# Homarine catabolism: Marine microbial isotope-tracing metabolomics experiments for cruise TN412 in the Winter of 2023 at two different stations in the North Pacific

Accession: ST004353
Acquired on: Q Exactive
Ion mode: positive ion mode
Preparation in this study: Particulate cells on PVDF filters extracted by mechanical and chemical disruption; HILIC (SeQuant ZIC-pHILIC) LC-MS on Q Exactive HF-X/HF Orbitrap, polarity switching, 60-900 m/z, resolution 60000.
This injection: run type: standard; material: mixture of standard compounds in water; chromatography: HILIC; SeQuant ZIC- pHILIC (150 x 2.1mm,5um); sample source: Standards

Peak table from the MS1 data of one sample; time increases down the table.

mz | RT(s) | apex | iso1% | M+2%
427.061 | 865 | 4.9e4 | - | -
102.067 | 865 | 2.6e4 | - | -
152.057 | 866 | 6.0e4 | - | -
60.058 | 866 | 5.6e4 | - | -
386.047 | 866 | 3.1e4 | - | -
101.035 | 867 | 2.6e4 | - | -
112.051 | 868 | 3.7e4 | - | -
319.114 | 869 | 3.8e4 | - | -
340.011 | 869 | 2.8e4 | - | -
294.981 | 870 | 1.3e5 | - | -
278.063 | 870 | 1.0e5 | - | -
261.037 | 870 | 8.3e4 | - | -
283.019 | 870 | 5.7e4 | - | -
324.033 | 870 | 5.4e4 | - | -
267.935 | 870 | 3.6e4 | - | -
333.965 | 870 | 2.8e4 | - | -
333.927 | 870 | 2.5e4 | - | -
127.039 | 871 | 1.2e5 | - | -
269.968 | 871 | 7.0e4 | - | -
251.958 | 871 | 6.5e4 | - | -
207.005 | 871 | 6.2e4 | - | -
243.027 | 871 | 6.1e4 | - | -
332.964 | 871 | 5.6e4 | - | -
272.099 | 871 | 3.8e4 | - | -
253.955 | 871 | 3.6e4 | - | -
334.961 | 871 | 3.2e4 | - | -
241.004 | 871 | 2.8e4 | - | -
225.015 | 872 | 9.6e4 | - | -
77.039 | 872 | 4.8e4 | - | -
348.942 | 872 | 4.4e4 | - | -
415.913 | 872 | 3.6e4 | - | -
417.909 | 872 | 3.6e4 | - | -
229.013 | 872 | 3.5e4 | - | -
98.985 | 873 | 1.3e5 | - | -
232.926 | 873 | 3.7e4 | - | -
314.966 | 873 | 3.1e4 | - | -
308.962 | 874 | 7.3e4 | - | -
376.954 | 874 | 6.6e4 | 40 | 60
90.526 | 874 | 5.5e4 | - | -
331.930 | 874 | 3.8e4 | - | -
310.959 | 874 | 3.0e4 | - | -
271.966 | 874 | 2.9e4 | - | -
94.546 | 876 | 6.4e4 | - | -
60.058 | 876 | 6.3e4 | - | -
270.148 | 878 | 3.1e4 | - | -
99.532 | 879 | 5.1e4 | - | -
383.530 | 879 | 3.9e4 | - | -
508.003 | 879 | 3.1e4 | - | -
766.053 | 879 | 2.9e4 | - | -
744.083 | 880 | 2.3e5 | 32 | -
372.545 | 880 | 1.2e5 | 23 | -
570.999 | 880 | 7.7e4 | 31 | -
163.033 | 880 | 2.5e4 | - | -
94.546 | 881 | 7.6e4 | - | -
198.185 | 881 | 3.9e4 | - | -
529.973 | 882 | 7.7e4 | - | -
159.030 | 882 | 4.7e4 | - | -
123.055 | 883 | 2.3e5 | - | -
198.008 | 883 | 4.0e4 | - | -
101.071 | 884 | 7.5e4 | - | -
340.082 | 884 | 5.5e4 | - | -
414.980 | 884 | 2.9e4 | - | -
111.092 | 884 | 2.8e4 | - | -
239.964 | 884 | 2.7e4 | - | -
60.058 | 885 | 5.9e4 | - | -
105.070 | 885 | 2.5e4 | - | -
77.039 | 886 | 5.2e4 | - | -
91.543 | 886 | 3.7e4 | - | -
220.920 | 886 | 3.0e4 | - | -
190.956 | 887 | 7.3e4 | - | -
120.972 | 887 | 4.8e4 | - | -
140.997 | 887 | 3.9e4 | - | -
112.051 | 887 | 3.7e4 | - | -
184.029 | 887 | 2.5e4 | - | -
237.987 | 888 | 1.0e5 | - | -
142.002 | 888 | 3.1e4 | - | -
236.953 | 888 | 2.7e4 | - | -
103.051 | 889 | 5.8e4 | - | -
160.012 | 889 | 4.0e4 | - | -
168.069 | 889 | 3.4e4 | - | -
124.051 | 889 | 3.2e4 | - | -
114.066 | 889 | 2.9e4 | - | -
60.058 | 890 | 4.7e4 | - | -
157.979 | 890 | 4.6e4 | - | -
188.923 | 890 | 4.2e4 | - | -
83.038 | 890 | 3.7e4 | - | -
239.985 | 891 | 4.2e4 | - | -
253.965 | 892 | 3.8e4 | - | -
217.089 | 893 | 5.4e4 | - | -
212.938 | 893 | 3.5e4 | - | -
116.107 | 893 | 3.2e4 | - | -
231.983 | 894 | 1.2e5 | 26 | -
223.987 | 894 | 3.8e4 | - | -
82.538 | 895 | 1.7e5 | - | -
140.004 | 895 | 1.3e5 | - | -
94.546 | 895 | 7.1e4 | - | -
96.081 | 895 | 4.3e4 | - | -
132.966 | 896 | 5.6e4 | - | -
83.536 | 896 | 3.9e4 | - | -
216.005 | 896 | 3.2e4 | - | -
